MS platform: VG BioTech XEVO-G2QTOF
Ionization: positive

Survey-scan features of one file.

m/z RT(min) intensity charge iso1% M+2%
173.130 10.47 4.5e2 - - -
186.986 10.47 3.2e2 - - -
223.990 10.47 5.4e2 - - -
255.207 10.47 3.6e2 - - -
283.260 10.48 6.9e2 - - -
255.211 10.49 3.7e2 - - -
223.987 10.49 4.3e2 - - -
113.018 10.49 3.4e2 - - -
186.982 10.50 3.4e2 - - -
90.501 10.50 2.9e2 - - -
140.996 10.52 3.5e2 - - -
91.505 10.52 3.3e2 - - -
283.265 10.52 7.2e2 - - -
186.980 10.53 5.2e2 - - -
283.257 10.56 4.4e2 - - -
223.991 10.57 2.9e2 - - -
284.912 10.58 3.2e2 - - -
90.510 10.60 3.7e2 - - -
141.983 10.60 3.1e2 - - -
186.984 10.61 4.2e2 - - -
90.507 10.61 5.9e2 - - -
284.911 10.62 3.3e2 - - -
283.258 10.62 6.1e2 - - -
186.979 10.62 3.9e2 - - -
112.520 10.64 3.5e2 - - -
182.962 10.64 3.9e2 - - -
113.013 10.64 3.0e2 - - -
112.518 10.65 3.5e2 - - -
156.992 10.65 3.1e2 - - -
141.983 10.65 2.9e2 - - -
223.992 10.66 3.7e2 - - -
113.016 10.66 4.3e2 - - -
224.166 10.67 3.4e2 - - -
223.987 10.67 4.3e2 - - -
283.268 10.68 5.2e2 - - -
141.981 10.68 3.1e2 - - -
111.521 10.68 7.0e2 - - -
267.264 10.69 3.1e2 - - -
284.911 10.69 3.9e2 - - -
186.979 10.70 4.3e2 - - -
110.019 10.70 2.9e2 - - -
223.986 10.71 3.3e2 - - -
267.262 10.71 3.2e2 - - -
113.019 10.72 4.3e2 - - -
90.506 10.73 7.7e2 - - -
139.987 10.73 7.4e2 - - -
283.265 10.73 4.0e2 - - -
131.532 10.73 4.4e2 - - -
140.994 10.74 2.9e2 - - -
186.982 10.74 3.6e2 - - -
283.261 10.74 3.8e2 - - -
111.521 10.75 7.5e2 - - -
313.274 10.75 5.5e2 - - -
142.123 10.76 3.4e2 - - -
112.518 10.76 5.5e2 - - -
91.503 10.76 3.6e2 - - -
283.259 10.77 4.0e2 - - -
224.164 10.78 7.9e2 - - -
141.983 10.78 4.0e2 - - -
283.265 10.78 6.5e2 - - -
90.503 10.79 4.0e2 - - -
313.280 10.79 3.1e2 - - -
338.271 10.82 3.2e2 - - -
188.957 10.84 3.3e2 - - -
149.025 10.85 3.6e2 - - -
223.990 10.85 4.7e2 - - -
225.169 10.85 3.3e2 - - -
381.079 10.86 2.9e2 - - -
377.327 10.86 4.9e2 - - -
570.598 10.87 7.4e2 - - -
503.339 10.87 2.9e2 - - -
421.344 10.87 3.6e2 - - -
249.254 10.87 4.7e2 - - -
615.399 10.87 3.4e2 1 37 -
381.236 10.87 3.2e2 - - -
547.370 10.87 3.2e2 - - -
139.988 10.87 2.9e2 - - -
171.146 10.87 5.0e2 - - -
465.376 10.87 4.0e2 - - -
591.380 10.87 3.9e2 - - -
591.390 10.88 4.6e2 - - -
377.323 10.88 5.9e2 - - -
284.266 10.88 7.9e2 - - -
249.257 10.88 6.9e2 - - -
616.421 10.88 4.0e2 - - -
263.236 10.88 2.9e2 - - -
599.619 10.88 5.9e2 - - -
315.197 10.88 3.8e2 - - -
509.405 10.88 3.4e2 - - -
223.991 10.88 3.3e2 - - -
445.122 10.88 3.1e2 - - -
153.128 10.88 5.6e2 - - -
315.189 10.88 3.5e2 - - -
599.642 10.89 6.0e2 - - -
482.410 10.89 4.2e2 - - -
600.634 10.89 3.6e2 - - -
225.167 10.89 3.3e2 - - -
354.409 10.89 3.0e2 - - -
317.210 10.89 3.9e2 - - -
337.265 10.89 3.3e2 - - -
235.135 10.89 3.3e2 - - -
615.398 10.89 4.4e2 - - -
767.492 10.89 3.7e2 - - -
503.318 10.89 3.0e2 - - -
466.410 10.89 3.5e2 - - -
422.353 10.89 3.1e2 - - -
421.350 10.90 5.6e2 - - -
284.272 10.90 5.5e2 - - -
547.361 10.90 5.3e2 1 22 -
570.453 10.90 3.1e2 - - -
723.476 10.90 3.1e2 - - -
614.474 10.90 2.9e2 - - -
422.379 10.90 4.6e2 - - -
299.257 10.90 3.6e2 - - -
128.106 10.90 3.1e2 - - -
553.428 10.90 3.0e2 - - -
438.382 10.90 4.7e2 - - -
503.332 10.90 7.6e2 - - -
284.262 10.90 7.0e2 - - -
465.376 10.90 5.4e2 - - -
223.985 10.90 3.2e2 - - -
570.595 10.90 3.1e2 - - -
421.357 10.93 4.5e2 - - -
371.257 10.93 3.5e2 - - -
109.101 10.93 3.2e2 - - -
382.247 10.93 7.8e2 - - -
435.291 10.93 6.0e2 - - -
171.151 10.93 5.4e2 - - -
265.251 10.93 3.3e2 - - -
279.232 10.93 5.7e2 - - -
352.321 10.93 5.4e2 - - -
347.237 10.93 3.7e2 - - -
170.097 10.93 3.2e2 - - -
250.157 10.93 3.1e2 - - -
655.374 10.94 4.5e2 - - -
158.116 10.94 3.5e2 - - -
365.252 10.94 4.6e2 - - -
333.303 10.94 4.3e2 - - -
384.260 10.94 3.4e2 - - -
409.266 10.94 3.3e2 - - -
662.427 10.94 3.1e2 - - -
598.401 10.94 3.1e2 - - -
289.181 10.94 3.1e2 - - -
207.136 10.94 3.0e2 - - -
299.200 10.94 7.1e2 - - -
233.152 10.94 6.5e2 - - -
163.111 10.94 5.9e2 - - -
435.281 10.94 5.6e2 - - -
526.428 10.94 5.1e2 - - -
343.228 10.94 4.5e2 - - -
591.390 10.94 3.7e2 - - -
197.120 10.94 3.3e2 - - -
268.080 10.94 3.2e2 - - -
227.201 10.94 3.1e2 - - -
649.405 10.94 2.9e2 - - -
365.246 10.94 5.2e2 - - -
438.375 10.94 4.3e2 - - -
547.371 10.94 3.1e2 - - -
338.343 10.94 3.0e2 - - -
235.172 10.94 2.9e2 - - -
635.415 10.94 5.9e2 - - -
591.399 10.94 4.8e2 - - -
221.153 10.94 4.5e2 - - -
663.420 10.94 3.6e2 - - -
399.258 10.94 4.3e2 - - -
333.296 10.94 4.1e2 - - -
547.353 10.94 3.7e2 - - -
395.257 10.94 3.0e2 - - -
316.201 10.95 5.4e2 - - -
291.193 10.95 4.6e2 - - -
582.408 10.95 4.5e2 - - -
354.414 10.95 3.8e2 - - -
295.223 10.95 3.3e2 - - -
631.387 10.95 3.2e2 - - -
391.280 10.95 3.0e2 - - -
581.396 10.95 7.9e2 - - -
315.194 10.95 7.5e2 - - -
415.279 10.95 5.7e2 - - -
526.435 10.95 5.4e2 - - -
635.399 10.95 3.2e2 - - -
679.422 10.95 2.9e2 - - -
679.447 10.95 3.2e2 - - -
570.455 10.95 5.6e2 - - -
167.103 10.95 4.5e2 - - -
112.019 10.95 4.2e2 - - -
438.380 10.95 4.1e2 - - -
649.408 10.95 3.0e2 - - -
482.400 10.96 7.1e2 - - -
662.419 10.96 4.2e2 1 50 -
207.157 10.96 3.0e2 - - -
547.361 10.96 7.1e2 - - -
399.250 10.96 4.3e2 - - -
597.394 10.96 3.7e2 - - -
591.380 10.96 5.0e2 1 15 -
240.160 10.96 3.9e2 - - -
153.128 10.96 3.8e2 - - -
299.196 10.96 5.5e2 - - -
634.423 10.96 4.2e2 - - -
249.149 10.96 3.9e2 - - -
251.167 10.96 3.4e2 - - -
547.369 10.96 5.0e2 - - -
618.437 10.96 4.2e2 - - -
226.182 10.96 3.5e2 - - -
607.298 10.97 4.8e2 - - -
265.255 10.97 3.6e2 - - -
316.208 10.97 3.6e2 - - -
399.258 10.97 3.1e2 - - -
421.352 10.97 7.0e2 - - -
614.480 10.97 3.3e2 - - -
626.656 10.97 6.9e2 - - -
279.159 10.97 3.5e2 - - -
291.198 10.97 3.5e2 - - -
354.406 10.97 3.0e2 - - -
317.207 10.97 6.9e2 - - -
110.019 10.97 5.8e2 - - -
547.351 10.97 4.0e2 1 55 -
371.260 10.97 3.3e2 - - -
235.140 10.97 3.1e2 - - -
179.065 10.97 3.8e2 - - -
221.152 10.97 3.0e2 - - -
526.445 10.97 2.9e2 - - -
200.162 10.98 3.0e2 - - -
459.308 10.98 7.5e2 - - -
268.269 10.98 7.0e2 - - -
607.287 10.98 4.5e2 - - -
255.231 10.98 3.8e2 - - -
391.283 10.98 3.8e2 - - -
549.169 10.98 3.2e2 - - -
658.502 10.98 3.1e2 - - -
333.302 10.98 4.2e2 - - -
109.101 10.98 3.5e2 - - -
158.153 10.98 2.9e2 - - -
415.283 10.98 6.0e2 - - -
151.096 10.98 3.0e2 - - -
482.406 10.98 6.2e2 1 26 -
317.211 10.98 5.1e2 - - -
279.225 10.98 3.7e2 - - -
466.397 10.98 3.6e2 - - -
241.214 10.98 3.2e2 - - -
135.078 10.98 3.0e2 - - -
333.300 10.99 4.3e2 - - -
438.387 10.99 4.2e2 - - -
341.213 10.99 5.0e2 - - -
297.238 10.99 4.0e2 - - -
254.153 10.99 3.0e2 - - -
637.312 10.99 4.4e2 - - -
637.279 10.99 3.2e2 1 52 -
235.182 10.99 3.2e2 - - -
627.660 11.00 3.6e2 - - -
297.241 11.00 4.8e2 - - -
265.250 11.00 3.5e2 - - -
249.258 11.00 3.4e2 - - -
637.301 11.00 5.8e2 - - -
794.270 11.00 4.8e2 - - -
179.070 11.00 4.5e2 - - -
438.379 11.00 4.5e2 - - -
249.262 11.00 3.6e2 - - -
268.079 11.00 2.9e2 - - -
279.230 11.00 4.4e2 - - -
421.361 11.00 3.4e2 - - -
207.161 11.00 3.1e2 - - -
225.168 11.00 5.6e2 - - -
549.176 11.01 3.0e2 - - -
146.979 11.01 6.7e2 - - -
333.297 11.01 4.1e2 - - -
459.303 11.01 3.6e2 - - -
226.175 11.01 3.2e2 - - -
732.143 11.01 2.9e2 - - -
179.067 11.01 4.2e2 - - -
316.198 11.01 3.3e2 - - -
731.114 11.01 3.2e2 - - -
710.209 11.01 6.4e2 1 56 -
731.146 11.02 6.2e2 - - -
607.295 11.02 4.8e2 1 58 -
752.216 11.02 4.5e2 - - -
249.254 11.02 2.9e2 - - -
616.399 11.02 7.1e2 - - -
226.181 11.02 4.7e2 - - -
738.237 11.02 3.6e2 - - -
526.427 11.02 3.4e2 - - -
391.280 11.02 3.1e2 - - -
237.149 11.02 3.0e2 - - -
255.231 11.02 4.8e2 - - -
637.266 11.02 3.4e2 - - -
763.234 11.02 3.9e2 - - -
146.982 11.02 5.4e2 - - -
356.353 11.02 5.4e2 - - -
153.129 11.02 4.4e2 - - -
187.126 11.02 4.2e2 - - -
289.177 11.02 3.4e2 - - -
297.245 11.03 4.2e2 - - -
382.244 11.03 3.7e2 - - -
171.148 11.03 8.0e2 - - -
242.283 11.03 3.0e2 - - -
616.412 11.03 7.2e2 - - -
195.122 11.03 2.9e2 - - -
279.233 11.04 4.2e2 - - -
315.250 11.04 3.9e2 - - -
251.191 11.04 3.1e2 - - -
226.177 11.04 4.0e2 - - -
609.292 11.04 3.5e2 - - -
297.237 11.04 3.4e2 - - -
679.435 11.04 3.2e2 - - -
525.228 11.04 3.0e2 - - -
226.171 11.04 3.4e2 - - -
245.115 11.04 4.9e2 - - -
207.154 11.04 4.5e2 - - -
617.422 11.04 3.9e2 - - -
289.182 11.04 3.4e2 - - -
570.462 11.04 3.1e2 - - -
226.184 11.04 3.0e2 - - -
371.256 11.05 5.0e2 - - -
279.230 11.05 3.9e2 - - -
255.228 11.05 3.6e2 - - -
626.666 11.05 3.2e2 - - -
279.236 11.05 4.3e2 - - -
282.250 11.05 3.7e2 - - -
609.307 11.05 3.7e2 - - -
354.410 11.05 5.1e2 - - -
777.258 11.05 4.4e2 - - -
377.321 11.05 4.2e2 1 28 -
153.126 11.05 4.0e2 - - -
268.083 11.05 3.5e2 - - -
391.285 11.05 3.8e2 - - -
609.286 11.05 3.3e2 - - -
607.286 11.05 4.3e2 - - -
591.386 11.05 3.6e2 - - -
207.159 11.06 5.5e2 - - -
255.233 11.06 4.6e2 - - -
235.181 11.06 3.5e2 - - -
616.419 11.06 4.3e2 - - -
415.284 11.06 3.2e2 - - -
289.140 11.06 3.1e2 - - -
611.328 11.06 3.6e2 - - -
317.212 11.06 3.3e2 - - -
142.096 11.06 3.0e2 - - -
563.193 11.06 3.2e2 - - -
607.293 11.07 6.0e2 - - -
279.233 11.07 4.9e2 - - -
153.136 11.07 5.9e2 - - -
135.079 11.07 3.5e2 - - -
297.243 11.07 3.3e2 - - -
124.087 11.07 5.4e2 - - -
257.265 11.07 7.6e2 - - -
599.422 11.08 6.0e2 1 43 -
608.290 11.08 3.6e2 - - -
317.209 11.08 3.0e2 - - -
616.411 11.08 4.8e2 - - -
207.162 11.08 3.6e2 - - -
626.656 11.08 3.4e2 - - -
617.426 11.08 3.0e2 - - -
251.181 11.08 3.6e2 - - -
110.018 11.08 3.4e2 - - -
279.228 11.08 3.2e2 - - -
271.284 11.08 4.0e2 - - -
200.162 11.08 3.3e2 - - -
240.159 11.09 5.8e2 - - -
225.164 11.09 5.3e2 - - -
659.241 11.09 3.6e2 - - -
245.117 11.10 4.4e2 - - -
659.218 11.10 6.2e2 - - -
1241.538 11.10 4.2e2 - - -
112.017 11.10 2.9e2 - - -
207.159 11.10 5.0e2 - - -
283.278 11.10 4.8e2 - - -
338.348 11.11 6.5e2 - - -
1241.529 11.11 3.7e2 1 74 -
599.401 11.11 3.3e2 - - -
793.236 11.11 5.7e2 - - -
202.182 11.12 3.1e2 - - -
293.211 11.12 3.1e2 - - -
609.271 11.12 6.1e2 - - -
338.342 11.12 5.6e2 - - -
616.409 11.12 4.0e2 - - -
659.230 11.12 3.9e2 - - -
265.253 11.12 3.3e2 - - -
251.186 11.12 2.9e2 - - -
391.287 11.12 4.1e2 - - -
623.278 11.13 7.8e2 - - -
281.251 11.13 6.0e2 - - -
200.164 11.13 3.9e2 - - -
283.285 11.13 5.1e2 - - -
615.396 11.13 5.1e2 - - -
130.158 11.13 4.8e2 - - -
279.234 11.14 4.4e2 - - -
525.220 11.14 4.0e2 - - -
607.285 11.14 4.0e2 1 53 -
240.157 11.14 5.9e2 - - -
153.138 11.14 5.2e2 - - -
297.241 11.14 3.4e2 - - -
600.413 11.14 7.4e2 - - -
616.420 11.14 2.9e2 - - -
381.242 11.14 3.9e2 - - -
202.178 11.14 3.5e2 - - -
354.410 11.14 4.3e2 - - -
235.177 11.14 3.8e2 - - -
793.252 11.14 3.1e2 - - -
600.401 11.15 5.4e2 - - -
267.266 11.15 4.2e2 - - -
279.228 11.15 4.0e2 - - -
